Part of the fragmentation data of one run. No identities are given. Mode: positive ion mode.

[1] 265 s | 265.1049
m/z	Intensity
96.086	7
111.117	11
123.076	6
135.111	7
218.111	5
225.040	4
237.930	9
249.205	7
250.203	5
265.107	100

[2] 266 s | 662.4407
m/z	Intensity
89.061	7
133.084	10
143.107	100
144.112	12
177.116	7
199.122	4
221.139	6
275.174	4
645.405	11
662.432	47

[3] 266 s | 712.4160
m/z	Intensity
89.057	8
135.116	5
143.110	6
237.072	5
254.142	5
271.142	6
312.961	6
336.088	6
429.114	8
613.278	15
683.161	6
709.406	6
709.455	8
712.416	100

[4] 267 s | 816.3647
m/z	Intensity
133.085	14
169.086	16
193.050	22
237.077	30
385.097	45
429.124	100
430.124	15
431.128	14
473.136	17
799.349	15
812.487	17
813.486	16
814.352	15
816.364	93

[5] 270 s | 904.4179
m/z	Intensity
133.091	19
159.118	13
193.051	20
283.119	12
385.088	28
386.072	14
429.115	100
430.113	17
472.157	13
473.150	17
474.154	16
517.175	22
887.380	16
904.421	65

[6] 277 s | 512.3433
m/z	Intensity
89.060	7
169.123	100
170.130	5
301.199	4
453.202	4
495.320	28
496.325	12
512.341	30

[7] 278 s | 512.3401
m/z	Intensity
89.061	12
133.088	13
151.820	6
169.123	100
170.127	11
177.111	5
213.148	6
214.146	4
277.135	4
301.198	5
388.956	5
495.323	16
496.324	10
512.339	13

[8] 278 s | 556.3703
m/z	Intensity
117.092	8
133.085	6
169.084	5
169.124	100
170.127	27
171.139	9
177.117	7
183.140	5
230.120	5
271.190	6
301.203	6
480.466	6
539.336	24
556.365	44

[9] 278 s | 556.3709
m/z	Intensity
89.060	8
133.084	6
169.123	100
170.124	13
171.140	6
177.106	6
225.186	5
243.157	5
257.177	5
415.255	4
438.171	5
539.347	30
540.346	10
556.364	43

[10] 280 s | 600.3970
m/z	Intensity
89.061	5
133.083	12
169.123	100
170.125	14
213.147	5
479.234	7
539.246	6
561.897	5
583.368	26
584.378	9
600.394	75

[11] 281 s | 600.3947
m/z	Intensity
89.061	14
117.074	6
133.085	15
134.093	7
169.123	100
170.126	18
213.150	13
221.139	6
301.201	6
527.243	11
539.207	7
583.377	39
584.377	8
600.389	76

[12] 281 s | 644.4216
m/z	Intensity
77.040	4
89.059	9
133.087	16
155.107	4
169.122	100
177.115	4
183.118	4
627.398	14
628.401	7
644.421	56

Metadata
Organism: Homo sapiens
Acquired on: maXis
Study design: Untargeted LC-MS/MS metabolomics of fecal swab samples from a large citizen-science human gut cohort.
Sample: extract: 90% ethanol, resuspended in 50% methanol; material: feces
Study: AmericanGut3K dataset
Accession: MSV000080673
